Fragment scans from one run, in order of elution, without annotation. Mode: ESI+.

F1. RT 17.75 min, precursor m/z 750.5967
strong (>30%): 413.2660
medium (5-30%): 301.1407 414.2696
weak (<5%): 189.0159

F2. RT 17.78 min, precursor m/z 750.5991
strong (>30%): 413.2653
medium (5-30%): 301.1408 414.2687
weak (<5%): 415.2739 748.5453

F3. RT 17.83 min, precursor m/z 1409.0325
strong (>30%): 563.5027 564.5070 1409.0367
medium (5-30%): 565.5091 566.5161 704.5219 705.5242
weak (<5%): 567.5161 706.5271

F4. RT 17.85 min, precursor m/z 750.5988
strong (>30%): 413.2661
medium (5-30%): 301.1415 414.2697 748.5474
weak (<5%): 95.0853 415.2732

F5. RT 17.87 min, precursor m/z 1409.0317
strong (>30%): 563.5031 564.5060 1409.0369
medium (5-30%): 565.5104 566.5132 704.5216 705.5261
weak (<5%): 294.2793

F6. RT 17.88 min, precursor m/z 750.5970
strong (>30%): 413.2664
medium (5-30%): 301.1415 414.2689
weak (<5%): 748.5413

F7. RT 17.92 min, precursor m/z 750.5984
strong (>30%): 413.2661
medium (5-30%): 301.1407 414.2696 607.5276 748.5448
weak (<5%): 86.0601 95.0854

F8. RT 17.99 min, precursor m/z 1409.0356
strong (>30%): 563.5032 564.5067 1409.0382
medium (5-30%): 565.5112 566.5131 704.5212
weak (<5%): 705.5211

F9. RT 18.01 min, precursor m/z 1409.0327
strong (>30%): 563.5032 564.5065 1409.0361
medium (5-30%): 565.5096 566.5137 704.5226 705.5251

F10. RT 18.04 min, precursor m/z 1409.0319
strong (>30%): 563.5033 564.5076 1409.0363
medium (5-30%): 565.5106 566.5150 704.5223 705.5235 706.5251
weak (<5%): 567.5178

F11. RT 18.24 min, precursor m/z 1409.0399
strong (>30%): 563.5021 564.5054 1409.0375
medium (5-30%): 565.5089 566.5148 704.5198 705.5252
weak (<5%): 706.5269

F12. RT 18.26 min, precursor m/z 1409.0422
strong (>30%): 563.5029 564.5070 1409.0389
medium (5-30%): 565.5084 566.5139 704.5208
weak (<5%): 705.5256

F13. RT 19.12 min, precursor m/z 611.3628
strong (>30%): 383.1402 439.2035 551.3267 552.3306
medium (5-30%): 327.0789 328.0822 384.1439 440.2071 495.2650 553.3322 573.3087
weak (<5%): 496.2672 574.3156

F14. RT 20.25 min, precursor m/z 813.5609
strong (>30%): 813.5633
medium (5-30%): 749.5097 750.5130 781.5383
weak (<5%): 782.5392

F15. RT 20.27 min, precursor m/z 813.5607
strong (>30%): 813.5621
medium (5-30%): 749.5130 781.5371
weak (<5%): 750.5208 782.5403

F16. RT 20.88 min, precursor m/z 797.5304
strong (>30%): 797.5305
medium (5-30%): 195.0027
weak (<5%): 449.2273

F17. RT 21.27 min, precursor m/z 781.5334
strong (>30%): 781.5350
medium (5-30%): 100.0753 195.0030 763.5215
weak (<5%): 198.9750

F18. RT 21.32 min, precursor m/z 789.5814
strong (>30%): 789.5831
medium (5-30%): 195.0024 787.5532
weak (<5%): 130.1588

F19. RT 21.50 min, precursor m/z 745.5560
strong (>30%): 745.5558
weak (<5%): 81.0697 95.0848 121.1008 195.0012

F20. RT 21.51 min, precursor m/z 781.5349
strong (>30%): 781.5353
medium (5-30%): 257.0795 409.1980 410.2014 477.2608 763.5235
weak (<5%): 100.0752 195.0030 198.9748 218.0548 219.0621 272.1021 273.1077 383.1817 407.2205 425.2287 478.2621 493.2928 545.3217 613.3862 764.5272 779.5221

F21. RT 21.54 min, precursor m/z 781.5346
strong (>30%): 409.1988 781.5351
medium (5-30%): 257.0789 272.1012 410.2014 477.2598 763.5251
weak (<5%): 100.0752 195.0025 198.9738 218.0548 219.0616 273.1074 357.1671 383.1826 425.2292 478.2635 493.2914 545.3229 749.5079 764.5286 779.5159

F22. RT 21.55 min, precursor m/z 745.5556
strong (>30%): 745.5557
medium (5-30%): 95.0852 603.5342
weak (<5%): 607.5311

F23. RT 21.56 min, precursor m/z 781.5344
strong (>30%): 409.1982 781.5350
medium (5-30%): 218.0553 257.0783 272.1015 410.2020 477.2613 763.5242 779.5206
weak (<5%): 195.0037 198.9746 219.0614 325.1416 357.1664 383.1844 407.2176 425.2302 493.2909 545.3229 613.3871 764.5280

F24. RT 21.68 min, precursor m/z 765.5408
strong (>30%): 765.5410
medium (5-30%): 102.1278 591.5343
weak (<5%): 95.0846

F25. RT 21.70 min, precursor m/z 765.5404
strong (>30%): 765.5405
weak (<5%): 102.1269

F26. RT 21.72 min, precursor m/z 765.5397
strong (>30%): 765.5413
weak (<5%): 102.1275 591.5338

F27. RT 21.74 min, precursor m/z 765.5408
strong (>30%): 765.5414
weak (<5%): 95.0854 102.1279

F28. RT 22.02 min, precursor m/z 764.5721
strong (>30%): 102.1274
medium (5-30%): 101.0705 103.1311
weak (<5%): 764.5739

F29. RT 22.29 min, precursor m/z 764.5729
strong (>30%): 102.1274
medium (5-30%): 101.0706 103.1300
weak (<5%): 764.5741

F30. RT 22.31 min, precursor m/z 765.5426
strong (>30%): 102.1274
medium (5-30%): 101.0705 103.1308 765.5421

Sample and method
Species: Burkholderia cenocepacia
MS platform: impact II
Sample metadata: genotype: wild type; medium: M9 minimal medium; strain: J2315; extract: ethyl acetate; method: positive mode, impact II
Study: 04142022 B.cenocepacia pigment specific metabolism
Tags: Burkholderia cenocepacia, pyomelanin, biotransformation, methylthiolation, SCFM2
